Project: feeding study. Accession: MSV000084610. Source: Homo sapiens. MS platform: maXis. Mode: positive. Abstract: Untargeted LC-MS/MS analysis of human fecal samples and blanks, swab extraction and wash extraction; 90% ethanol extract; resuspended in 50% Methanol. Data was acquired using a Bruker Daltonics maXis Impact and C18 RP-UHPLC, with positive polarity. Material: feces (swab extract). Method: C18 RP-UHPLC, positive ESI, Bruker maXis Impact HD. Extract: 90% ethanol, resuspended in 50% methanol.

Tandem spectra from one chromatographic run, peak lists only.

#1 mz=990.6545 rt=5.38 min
strong (>30%): 89.0652 133.0937 177.1225
medium (5-30%): 87.0497 102.0737 124.0878 131.0780 146.1022 155.1077 221.1508

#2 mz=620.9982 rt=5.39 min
strong (>30%): 89.0632 102.0713 124.0850 133.0906 177.1183
medium (5-30%): 73.0315 80.0577 87.0475 146.0988 155.1044

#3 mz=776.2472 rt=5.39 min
strong (>30%): 89.0632 102.0713 124.0851 133.0906 177.1183
medium (5-30%): 73.0314 80.0578 87.0474 146.0989 155.1044

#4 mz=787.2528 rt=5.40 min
strong (>30%): 89.0632 124.0850 133.0905 177.1183
medium (5-30%): 80.0578 87.0476 102.0713 146.0989 155.1045 221.1462

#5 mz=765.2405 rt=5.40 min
strong (>30%): 89.0633 102.0714 124.0850 133.0905 177.1182
medium (5-30%): 73.0315 80.0575 87.0476 146.0988 155.1044

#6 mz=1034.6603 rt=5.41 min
strong (>30%): 89.0631 133.0905 177.1183
medium (5-30%): 87.0475 102.0713 124.0851 146.0988 155.1046 175.1028 221.1457

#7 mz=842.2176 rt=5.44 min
strong (>30%): 89.0556 124.0746 133.0793 177.1033
medium (5-30%): 80.0509 87.0402 102.0628 146.0865 155.0913 221.1273

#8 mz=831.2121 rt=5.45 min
strong (>30%): 89.0557 124.0746 133.0794 177.1033
medium (5-30%): 80.0510 87.0402 102.0627 146.0865 155.0913 221.1274

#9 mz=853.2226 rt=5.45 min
strong (>30%): 89.0556 124.0745 133.0793 177.1033
medium (5-30%): 87.0402 102.0627 131.0637 146.0864 155.0913 221.1273

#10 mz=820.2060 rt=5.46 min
strong (>30%): 89.0555 124.0746 133.0793 177.1032
medium (5-30%): 80.0511 87.0400 102.0626 146.0865 155.0915 221.1271

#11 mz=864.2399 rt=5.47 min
strong (>30%): 89.0566 124.0758 133.0808 177.1054
medium (5-30%): 80.0519 87.0410 102.0638 146.0882 155.0929 221.1298

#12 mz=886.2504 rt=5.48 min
strong (>30%): 89.0566 124.0758 133.0808 177.1052
medium (5-30%): 87.0409 102.0638 146.0881 155.0930 168.1003 221.1295

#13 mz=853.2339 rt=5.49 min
strong (>30%): 89.0567 124.0760 133.0808 177.1051
medium (5-30%): 87.0414 102.0638 131.0652 146.0882 155.0931 221.1296

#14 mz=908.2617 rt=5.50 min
strong (>30%): 89.0563 124.0756 133.0804 177.1048
medium (5-30%): 87.0409 102.0636 131.0648 146.0878 155.0925 221.1294

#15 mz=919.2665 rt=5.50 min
strong (>30%): 89.0564 124.0755 133.0805 177.1048
medium (5-30%): 87.0408 102.0636 146.0877 155.0927 168.0999 221.1290

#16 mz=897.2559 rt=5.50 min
strong (>30%): 89.0564 124.0756 133.0805 177.1049
medium (5-30%): 87.0409 102.0635 146.0878 155.0926 168.1001 221.1289

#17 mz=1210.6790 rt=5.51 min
strong (>30%): 89.0564 133.0804 177.1048
medium (5-30%): 87.0406 102.0637 124.0755 131.0649 146.0876 175.0889 221.1291

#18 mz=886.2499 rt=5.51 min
strong (>30%): 89.0563 124.0755 133.0806 177.1047
medium (5-30%): 87.0407 102.0637 146.0875 155.0927 168.0998 221.1291

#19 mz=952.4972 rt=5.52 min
strong (>30%): 89.0528 133.0751 177.0976
medium (5-30%): 87.0374 102.0595 124.0705 146.0818 155.0862 168.0932 221.1203

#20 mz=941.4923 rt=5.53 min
strong (>30%): 89.0527 124.0705 133.0751 177.0976
medium (5-30%): 87.0373 102.0594 146.0818 155.0865 168.0932 221.1201

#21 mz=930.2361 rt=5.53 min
strong (>30%): 89.0527 124.0705 133.0750 177.0976
medium (5-30%): 87.0373 102.0594 146.0819 155.0866 168.0932 221.1201

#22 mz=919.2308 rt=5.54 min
strong (>30%): 89.0527 133.0750 177.0974
medium (5-30%): 87.0371 102.0592 117.0810 124.0704 146.0816 155.0865 221.1198

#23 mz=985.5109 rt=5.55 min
strong (>30%): 89.0523 133.0744 177.0969
medium (5-30%): 87.0369 102.0590 124.0701 131.0589 146.0812 155.0857 221.1190

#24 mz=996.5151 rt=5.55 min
strong (>30%): 89.0524 133.0746 177.0969
medium (5-30%): 87.0370 102.0590 117.0810 124.0703 146.0813 155.0859 221.1193

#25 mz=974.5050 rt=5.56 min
strong (>30%): 89.0524 133.0744 177.0970
medium (5-30%): 87.0369 102.0590 124.0701 146.0813 155.0856 168.0928 221.1194

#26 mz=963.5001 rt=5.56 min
strong (>30%): 89.0525 133.0745 177.0969
medium (5-30%): 87.0370 102.0591 124.0702 146.0813 155.0855 168.0923 221.1194

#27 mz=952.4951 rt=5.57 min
strong (>30%): 89.0522 133.0743 177.0968
medium (5-30%): 87.0369 102.0592 124.0701 131.0589 146.0809 155.0858 221.1191

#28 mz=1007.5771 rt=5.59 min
strong (>30%): 89.0573 133.0820 177.1065
medium (5-30%): 87.0416 102.0646 124.0769 144.0723 146.0895 166.0846 221.1307

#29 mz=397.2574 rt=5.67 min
strong (>30%): 397.2581
medium (5-30%): 119.0815 121.0984 161.1271 357.2686
weak (<5%): 105.0666 135.1103 147.1113 209.0719 267.1131

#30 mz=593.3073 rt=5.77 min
strong (>30%): 180.0942 303.1572
medium (5-30%): 89.0561 124.0722 133.0800 181.0975 304.1603 343.1512 344.1576 468.2294

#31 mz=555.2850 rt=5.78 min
strong (>30%): 89.0563 102.0634 124.0749 133.0799 177.1042 555.2845
medium (5-30%): 73.0256 80.0513 144.0707 146.0875

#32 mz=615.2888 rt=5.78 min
strong (>30%): 89.0563 102.0633 124.0752 133.0800 177.1044
medium (5-30%): 73.0258 80.0514 144.0704 146.0871 313.1386

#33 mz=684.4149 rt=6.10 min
strong (>30%): 162.1107 684.4172
medium (5-30%): 89.0588 102.0679 123.0405 133.0848 137.0566 143.1050 177.1105 180.1003

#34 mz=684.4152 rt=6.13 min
strong (>30%): 162.1114 684.4142
medium (5-30%): 89.0599 123.0421 133.0847 180.1028 197.0795 209.0784 323.1812 500.2594

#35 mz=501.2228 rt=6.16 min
strong (>30%): 142.9377
medium (5-30%): 123.0400 123.0799 137.0561 181.0838 195.0978 223.0912 237.1061 255.1174 437.3010

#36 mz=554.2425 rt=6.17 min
strong (>30%): 551.2999 552.3032
medium (5-30%): 189.1625 217.1573 235.1676 263.1629 317.2097 407.3278 453.3328 471.3438

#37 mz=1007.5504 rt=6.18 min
strong (>30%): 551.2996 552.3027
medium (5-30%): 553.3029
weak (<5%): 453.3329 471.3426

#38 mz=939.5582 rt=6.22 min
strong (>30%): 551.2998 552.3047
medium (5-30%): 453.3340 553.3038
weak (<5%): 123.0402 373.2740 454.3359 471.3444

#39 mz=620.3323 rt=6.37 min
strong (>30%): 162.1111 477.9851 540.0008
medium (5-30%): 133.0849 177.1118 393.9668 415.9687 475.9908 541.0015 558.0106

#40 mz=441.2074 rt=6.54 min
strong (>30%): 299.2566
medium (5-30%): 123.0409 137.0567 181.0831 209.0786 221.1124 237.1087 251.1227 268.2606 300.2596

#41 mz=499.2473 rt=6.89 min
strong (>30%): 123.0409 184.0728
medium (5-30%): 123.0788 137.0587 181.0822 209.0768 223.0909 237.1064 255.1189 295.1515

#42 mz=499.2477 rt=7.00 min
strong (>30%): 184.0722
medium (5-30%): 104.1069 124.9984 185.0759 313.2718 496.3387 497.3383
weak (<5%): 123.0417 123.0797 258.1090

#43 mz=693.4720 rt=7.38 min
strong (>30%): 693.4742
medium (5-30%): 123.0409
weak (<5%): 137.0580 181.0812 197.0811 209.0781 221.1151 329.1570 691.3423 691.3843

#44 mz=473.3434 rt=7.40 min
strong (>30%): 473.3434
medium (5-30%): 123.0421 209.0773 471.3464
weak (<5%): 123.0785 149.0963 175.1494 189.1613 197.0795 317.2113

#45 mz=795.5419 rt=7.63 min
strong (>30%): 795.5420
weak (<5%): 97.0650 123.0427 123.0797 137.0561 181.0833 193.0842 209.0760 255.1198 267.1190

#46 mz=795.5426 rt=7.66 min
strong (>30%): 795.5416
weak (<5%): 123.0409 137.0582 177.0880 195.1018 197.0800 255.1180 267.1187 403.1939 425.2124

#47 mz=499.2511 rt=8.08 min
strong (>30%): 123.0425 123.0807 179.1052 181.0835 197.0770 237.1106 253.1033 255.1196 267.1165 497.2660

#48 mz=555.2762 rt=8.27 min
strong (>30%): 123.0420 123.0804 137.0569 181.0853 193.0837 197.0814 209.0801 235.1292 237.1099 295.1548

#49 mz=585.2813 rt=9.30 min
strong (>30%): 299.1402
medium (5-30%): 123.0418 137.0583 209.0781 300.1422 301.1533 323.1478
weak (<5%): 181.0838 197.0797 237.1094

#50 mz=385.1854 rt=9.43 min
strong (>30%): 123.0419 123.0810 183.0635 197.0790 237.1096 255.1218
medium (5-30%): 121.0628 137.0588 179.0686 181.0853

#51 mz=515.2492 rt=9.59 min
strong (>30%): 123.0427 123.0827 181.0844 195.1008 197.0800 209.0805 237.1100 253.1446 255.1233 267.1220

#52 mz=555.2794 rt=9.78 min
strong (>30%): 123.0421 137.0591 181.0843 195.1016 209.0801 237.1113 267.1226 295.1142 295.1520 552.6376

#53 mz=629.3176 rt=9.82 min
strong (>30%): 123.0414 137.0578 181.0849 195.1009 197.0807 209.0789 237.1106 255.1219 311.1514 329.1602

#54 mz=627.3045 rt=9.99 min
strong (>30%): 123.0423 137.0585 181.0855 195.1008 209.0800 237.1107 255.1207 323.1506 329.1588 341.1604

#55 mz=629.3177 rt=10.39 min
strong (>30%): 123.0429 137.0587 181.0844 197.0801 209.0804 255.1227 311.1482 329.1594 341.1602 627.5376

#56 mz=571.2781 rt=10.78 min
strong (>30%): 123.0420 123.0812 137.0580 181.0859 197.0796 237.1119 251.1296 255.1238 313.1668 329.1593

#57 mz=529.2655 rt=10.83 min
strong (>30%): 97.0658 121.1029 123.0424 123.0816 124.0880 181.0846 197.0808 209.0795 255.1212
medium (5-30%): 195.1014

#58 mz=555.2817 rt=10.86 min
strong (>30%): 123.0425 123.0809 124.0872 137.0573 181.0860 195.1001 223.0955 237.1113 295.1543 552.6365

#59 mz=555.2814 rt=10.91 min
strong (>30%): 123.0423 123.0807 124.0877 181.0842 195.1003 197.0792 209.0789 237.1123 255.1230 552.6388

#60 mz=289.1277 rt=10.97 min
strong (>30%): 289.1274
medium (5-30%): 97.0670 105.0722 107.0878 109.0652 121.1009 123.0813 135.0802 137.0977 149.0975

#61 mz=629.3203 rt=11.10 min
strong (>30%): 123.0428 124.0885 137.0583 181.0857 237.1148 255.1211 323.1490 325.1632 329.1576 341.1597

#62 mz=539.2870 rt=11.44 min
strong (>30%): 123.0426 123.0821 124.0877 237.1125 282.2826
medium (5-30%): 109.1029 137.0968 179.1062 181.0833 235.1314

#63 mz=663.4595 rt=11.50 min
strong (>30%): 439.2075 495.2706 496.2750 551.3344 607.3961
medium (5-30%): 383.1466 440.2117 552.3373 608.3986 663.4592

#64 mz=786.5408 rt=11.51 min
strong (>30%): 124.0881 551.3320 607.3960 663.4599
medium (5-30%): 125.0905 495.2744 496.2751 552.3361 608.4019 664.4645

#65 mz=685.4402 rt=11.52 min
strong (>30%): 685.4419
medium (5-30%): 181.0847 195.1014 237.1115 329.1608
weak (<5%): 123.0434 123.0822 183.0654 209.0807 255.1222

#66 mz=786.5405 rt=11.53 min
strong (>30%): 124.0882 495.2716 551.3322 607.3958 663.4579
medium (5-30%): 125.0912 496.2737 552.3366 608.4003 664.4626

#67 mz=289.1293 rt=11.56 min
strong (>30%): 123.0807 289.1275
medium (5-30%): 97.0664 109.0648 115.0786 117.0726 135.0831 137.1014 139.1108 287.1166

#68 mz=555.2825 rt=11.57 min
strong (>30%): 123.0419 123.0807 124.0876 137.0598 181.0862 195.1008 197.0789 251.1288 552.6413
medium (5-30%): 97.0670

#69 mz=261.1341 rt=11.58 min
strong (>30%): 261.1334
medium (5-30%): 95.0873 97.0657 105.0707 123.0825 135.0790 143.0859 161.0950 259.1162
weak (<5%): 137.0982

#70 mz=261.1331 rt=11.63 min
strong (>30%): 261.1331
medium (5-30%): 99.0436 119.0884 123.0819 133.0990 137.0975 145.1026 159.1174 259.1164

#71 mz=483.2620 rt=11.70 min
strong (>30%): 123.0815 124.0879
medium (5-30%): 97.0658 123.0431 137.0609 181.0848 195.1012 221.1175 237.1117 481.2607

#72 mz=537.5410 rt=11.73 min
strong (>30%): 282.2824
medium (5-30%): 281.2974 283.2850 299.3086
weak (<5%): 123.0430 123.0830 124.0880 181.0838 300.3130 537.5417

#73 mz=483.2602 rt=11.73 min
strong (>30%): 123.0824 124.0885
medium (5-30%): 97.0653 123.0440 137.0978 181.0838 195.1010 237.1119 255.1230 277.1436

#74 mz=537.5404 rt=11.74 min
strong (>30%): 282.2822
medium (5-30%): 281.2982 283.2858 299.3087
weak (<5%): 123.0818 124.0883 300.3122 537.5397

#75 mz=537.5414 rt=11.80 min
strong (>30%): 282.2826
medium (5-30%): 281.2984 283.2858 299.3091
weak (<5%): 124.0881 300.3115 537.5406

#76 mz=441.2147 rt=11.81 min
strong (>30%): 123.0429 123.0823 124.0888 181.0849 255.1237 439.2337
medium (5-30%): 137.0595 137.0976 197.0800 237.1113

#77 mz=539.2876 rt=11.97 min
strong (>30%): 282.2839
medium (5-30%): 123.0435 124.0877 181.0867 223.0977 237.1133 281.2993 283.2869 295.1578 299.3097

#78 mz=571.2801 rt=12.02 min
strong (>30%): 123.0436 137.0586 181.0866 193.0865 195.1023 209.0817 237.1112 255.1238 295.1566 329.1627

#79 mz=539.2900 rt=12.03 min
strong (>30%): 123.0438 237.1129 282.2835
medium (5-30%): 179.0707 181.0854 209.0817 283.2887 295.1565 299.3101 539.2925

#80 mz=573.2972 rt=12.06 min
strong (>30%): 123.0430 137.0593 181.0863 195.1026 197.0810 255.1250 295.1574 313.1643 323.1492 329.1616

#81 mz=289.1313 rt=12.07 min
strong (>30%): 289.1307
medium (5-30%): 97.0667 121.1032 123.0829 147.0814 153.0939 183.0640 189.0902 193.1232 287.1098

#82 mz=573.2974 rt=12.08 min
strong (>30%): 123.0439 137.0603 181.0865 195.1026 197.0821 237.1127 255.1254 311.1525 313.1671 329.1609

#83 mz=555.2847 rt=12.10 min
strong (>30%): 123.0438 181.0860 195.1023 197.0835 209.0805 223.0992 237.1139 295.1554 311.1513 552.6433

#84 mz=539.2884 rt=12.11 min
strong (>30%): 123.0430 181.0874 237.1129 282.2839 295.1218 295.1555
medium (5-30%): 193.0863 223.0974 281.3000 299.3097

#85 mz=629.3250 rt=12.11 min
strong (>30%): 123.0436 137.0595 181.0867 183.0657 197.0809 255.1245 295.1558 311.1493 323.1527 329.1618

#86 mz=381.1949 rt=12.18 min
strong (>30%): 123.0442 209.0824 223.0982 381.1955
medium (5-30%): 121.0652 177.0922 193.0881 237.1148 379.1816 379.2137

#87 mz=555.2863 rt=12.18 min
strong (>30%): 123.0435 181.0881 195.1026 197.0813 209.0821 235.1339 237.1126 255.1249 552.6442 553.3063

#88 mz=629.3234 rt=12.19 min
strong (>30%): 123.0441 137.0593 181.0873 195.1024 209.0829 255.1257 313.1673 323.1505 325.1675 329.1627

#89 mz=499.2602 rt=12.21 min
strong (>30%): 123.0442 137.0600 179.0713 181.0881 195.1028 235.1341 237.1129 255.1235 295.1571 497.2744

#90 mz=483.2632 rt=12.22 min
strong (>30%): 123.0441 179.0697 181.0862 195.1037 197.0808 209.0820 223.0991 237.1139 295.1582 481.2514

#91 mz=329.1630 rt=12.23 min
strong (>30%): 123.0435 137.0588 183.0663 197.0831 255.1245 329.1616
medium (5-30%): 121.0640 138.0689 165.0555 181.0865

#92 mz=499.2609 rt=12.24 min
strong (>30%): 123.0442 179.0712 181.0866 195.1023 197.0816 209.0824 235.1345 237.1143 255.1245 295.1583

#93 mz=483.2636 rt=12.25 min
strong (>30%): 123.0441 124.0888 177.0915 181.0865 193.0871 195.1026 209.0820 223.0992 237.1144 481.2534

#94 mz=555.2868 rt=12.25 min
strong (>30%): 123.0440 181.0882 193.0867 195.1028 209.0826 223.0971 237.1134 295.1559 311.1493 552.6462

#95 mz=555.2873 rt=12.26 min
strong (>30%): 123.0440 137.0589 181.0867 193.0863 195.1035 197.0813 209.0828 237.1133 255.1252 552.6467

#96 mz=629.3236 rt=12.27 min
strong (>30%): 123.0438 137.0591 181.0859 195.1017 209.0822 237.1134 255.1240 311.1508 313.1678 329.1619

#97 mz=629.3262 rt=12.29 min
strong (>30%): 123.0444 137.0593 181.0878 197.0824 209.0819 237.1148 255.1255 311.1508 325.1685 329.1631

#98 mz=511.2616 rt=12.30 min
strong (>30%): 123.0437 181.0874 195.1040 197.0811 209.0821 223.0982 237.1128 249.1153 267.1261 509.2538

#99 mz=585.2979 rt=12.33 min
strong (>30%): 123.0445 181.0870 195.1037 197.0814 209.0830 223.0989 255.1242 267.1260 295.1576 329.1634

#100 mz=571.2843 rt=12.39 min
strong (>30%): 123.0442 137.0600 181.0873 183.0674 195.1044 209.0809 237.1140 255.1269 267.1251 329.1631
